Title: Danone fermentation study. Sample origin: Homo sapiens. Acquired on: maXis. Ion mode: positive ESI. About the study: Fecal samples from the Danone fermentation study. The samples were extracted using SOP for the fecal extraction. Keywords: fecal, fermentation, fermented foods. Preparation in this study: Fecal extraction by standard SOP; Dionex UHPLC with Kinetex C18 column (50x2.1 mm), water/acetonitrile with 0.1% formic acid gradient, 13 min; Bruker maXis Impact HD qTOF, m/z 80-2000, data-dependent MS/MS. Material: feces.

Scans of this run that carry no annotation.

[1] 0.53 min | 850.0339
mz <- c(147.026, 324.936, 341.938, 480.090, 494.806, 543.962, 563.949, 564.484, 655.971, 675.969, 808.001, 808.990, 810.015, 850.046)
i <- c(40, 51, 59, 47, 44, 110, 47, 56, 95, 61, 999, 150, 82, 365)

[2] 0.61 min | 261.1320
mz <- c(168.070, 174.994, 175.055, 184.015, 198.043, 214.932, 235.077, 237.061, 238.918, 241.128, 242.073, 242.148, 243.131, 261.130)
i <- c(59, 59, 62, 77, 72, 75, 62, 77, 72, 80, 80, 116, 106, 999)

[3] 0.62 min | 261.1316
mz <- c(84.040, 113.026, 117.032, 145.031, 160.063, 160.995, 168.991, 177.090, 198.086, 202.030, 207.116, 219.045, 243.141, 261.129)
i <- c(72, 100, 78, 75, 69, 78, 72, 75, 75, 66, 103, 127, 87, 999)

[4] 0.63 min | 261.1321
mz <- c(98.082, 102.090, 113.068, 189.989, 191.054, 205.044, 216.040, 219.050, 219.996, 237.070, 238.040, 245.192, 251.045, 261.130)
i <- c(92, 68, 75, 65, 70, 65, 65, 77, 114, 194, 68, 70, 80, 999)

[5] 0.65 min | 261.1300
mz <- c(84.957, 95.082, 103.058, 105.035, 117.067, 126.963, 139.075, 174.013, 182.053, 190.152, 197.015, 237.960, 242.004, 261.130)
i <- c(75, 84, 63, 90, 63, 78, 63, 135, 87, 87, 81, 66, 69, 999)

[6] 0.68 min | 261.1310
mz <- c(89.059, 95.045, 133.099, 163.026, 168.081, 175.060, 175.119, 180.104, 203.061, 209.149, 216.893, 225.089, 242.144, 261.132)
i <- c(63, 85, 72, 69, 72, 91, 81, 69, 133, 100, 63, 85, 66, 999)

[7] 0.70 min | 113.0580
mz <- c(85.061, 90.945, 93.018, 100.943, 113.060)
i <- c(254, 999, 254, 424, 236)

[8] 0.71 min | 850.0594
mz <- c(391.934, 411.945, 451.955, 465.924, 523.955, 545.209, 558.163, 563.961, 584.003, 675.985, 678.962, 807.922, 807.998, 809.005)
i <- c(46, 57, 72, 57, 62, 59, 49, 59, 50, 102, 59, 92, 999, 239)

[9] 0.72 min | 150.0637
mz <- c(89.058, 95.051, 99.031, 105.015, 105.032, 113.987, 127.037, 131.992, 133.064, 136.992, 150.064)
i <- c(135, 232, 192, 152, 999, 124, 113, 152, 113, 107, 937)

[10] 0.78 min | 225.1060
mz <- c(105.034, 111.116, 137.089, 154.940, 167.068, 171.108, 183.985, 185.046, 190.151, 191.065, 198.005, 198.135, 208.106, 225.109)
i <- c(160, 98, 117, 163, 88, 98, 169, 111, 199, 137, 88, 133, 133, 999)

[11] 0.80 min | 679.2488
mz <- c(204.996, 250.942, 337.104, 338.108, 343.997, 365.040, 365.134, 366.145, 385.958, 446.472, 482.023, 486.934, 499.122, 573.063)
i <- c(43, 51, 531, 241, 42, 51, 999, 131, 46, 49, 43, 45, 43, 45)

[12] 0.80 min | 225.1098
mz <- c(115.975, 151.114, 153.105, 159.972, 164.070, 179.077, 179.118, 183.044, 201.000, 201.111, 203.003, 207.097, 207.141, 208.140)
i <- c(413, 551, 465, 379, 413, 637, 999, 585, 482, 551, 431, 413, 551, 500)

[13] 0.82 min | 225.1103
mz <- c(98.099, 105.036, 136.061, 153.073, 161.106, 169.049, 171.067, 172.950, 181.072, 190.960, 206.086, 206.165, 209.114, 225.110)
i <- c(98, 95, 80, 95, 136, 80, 104, 163, 95, 89, 98, 98, 104, 999)

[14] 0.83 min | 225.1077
mz <- c(105.033, 134.974, 143.955, 157.064, 158.011, 173.030, 174.026, 179.005, 185.064, 197.096, 200.946, 201.024, 218.143, 225.107)
i <- c(100, 57, 81, 81, 86, 65, 67, 59, 73, 62, 65, 62, 143, 999)

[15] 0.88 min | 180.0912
mz <- c(83.048, 109.097, 125.098, 127.007, 139.964, 144.060, 151.075, 152.060, 152.959, 155.037, 159.972, 171.086, 177.040, 180.090)
i <- c(146, 85, 146, 139, 96, 83, 101, 85, 91, 130, 141, 999, 91, 879)

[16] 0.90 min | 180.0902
mz <- c(83.046, 85.066, 98.984, 118.046, 125.092, 127.048, 137.021, 145.073, 151.072, 163.003, 167.012, 171.084, 176.078, 180.091)
i <- c(75, 110, 96, 96, 84, 90, 78, 119, 200, 81, 93, 999, 110, 357)

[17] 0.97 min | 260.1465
mz <- c(81.901, 125.098, 126.063, 135.054, 143.104, 165.105, 171.082, 180.090, 183.097, 199.064, 217.075, 235.084, 240.075, 243.030)
i <- c(107, 217, 98, 88, 305, 88, 565, 999, 95, 155, 246, 143, 102, 272)

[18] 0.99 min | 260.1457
mz <- c(125.095, 143.108, 157.017, 162.082, 171.086, 179.083, 180.090, 181.089, 199.033, 199.065, 207.105, 217.078, 238.079, 243.031)
i <- c(88, 520, 57, 73, 437, 250, 999, 144, 58, 69, 60, 130, 57, 62)

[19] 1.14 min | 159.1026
mz <- c(97.064, 99.079, 106.989, 113.093, 125.002, 131.959, 131.979, 135.969, 136.928, 137.036, 139.047, 141.090, 142.095, 159.100)
i <- c(417, 117, 112, 93, 106, 77, 98, 72, 122, 69, 93, 999, 72, 157)

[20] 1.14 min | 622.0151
mz <- c(135.044, 168.947, 207.961, 243.946, 246.915, 267.947, 308.946, 329.056, 348.043, 382.022, 431.983, 435.947, 475.042, 558.018)
i <- c(624, 687, 770, 937, 583, 645, 999, 604, 728, 832, 604, 645, 916, 895)

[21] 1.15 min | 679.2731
mz <- c(235.061, 336.046, 337.105, 338.112, 346.850, 365.095, 365.137, 366.146, 367.149, 387.015, 394.070, 524.553, 599.398, 647.540)
i <- c(64, 58, 464, 107, 57, 91, 999, 284, 69, 43, 46, 100, 64, 77)

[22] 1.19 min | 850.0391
mz <- c(243.946, 245.934, 304.922, 379.049, 411.940, 520.912, 563.961, 570.507, 607.070, 675.990, 693.063, 808.000, 808.996, 850.034)
i <- c(78, 112, 61, 61, 64, 52, 91, 59, 58, 83, 52, 999, 350, 174)

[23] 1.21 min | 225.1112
mz <- c(95.085, 97.100, 105.031, 126.056, 150.027, 154.023, 154.070, 158.055, 159.970, 184.974, 190.121, 207.980, 217.083, 225.109)
i <- c(46, 60, 48, 58, 46, 52, 46, 46, 111, 68, 64, 52, 56, 999)

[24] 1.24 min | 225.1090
mz <- c(105.032, 105.939, 109.102, 115.039, 134.095, 139.062, 145.022, 156.037, 157.062, 166.122, 176.072, 207.104, 212.057, 225.110)
i <- c(106, 62, 62, 77, 97, 66, 89, 89, 82, 69, 86, 109, 66, 999)

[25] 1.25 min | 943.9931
mz <- c(209.078, 429.417, 458.752, 483.074, 590.006, 596.467, 605.369, 646.715, 654.087, 696.031, 741.731, 776.508, 843.963, 943.986)
i <- c(74, 77, 65, 72, 72, 98, 81, 72, 103, 67, 69, 67, 81, 999)

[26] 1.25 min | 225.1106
mz <- c(84.957, 151.073, 155.968, 157.021, 160.986, 165.064, 165.142, 168.100, 181.100, 183.049, 190.159, 194.912, 198.137, 225.107)
i <- c(90, 73, 80, 73, 93, 133, 106, 73, 110, 86, 100, 83, 110, 999)

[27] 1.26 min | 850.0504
mz <- c(246.922, 319.933, 340.922, 376.270, 467.704, 563.977, 655.957, 656.509, 675.984, 728.030, 807.998, 809.002, 809.992, 850.049)
i <- c(44, 49, 44, 43, 44, 49, 55, 60, 84, 44, 999, 321, 48, 321)

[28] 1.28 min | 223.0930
mz <- c(105.037, 117.059, 132.082, 136.926, 141.963, 159.971, 163.152, 166.118, 197.014, 199.036, 200.968, 201.981, 203.169, 223.096)
i <- c(86, 80, 49, 70, 132, 169, 60, 67, 96, 75, 65, 67, 80, 999)

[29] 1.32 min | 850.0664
mz <- c(262.989, 299.930, 319.934, 389.035, 461.997, 543.972, 583.984, 635.953, 675.989, 807.999, 809.005, 810.005)
i <- c(32, 50, 40, 37, 34, 45, 36, 36, 32, 999, 178, 41)

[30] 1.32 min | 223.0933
mz <- c(141.949, 148.988, 149.026, 159.975, 173.979, 178.136, 188.067, 189.133, 194.002, 201.039, 212.031, 223.092)
i <- c(130, 100, 76, 76, 86, 100, 89, 141, 103, 62, 86, 999)
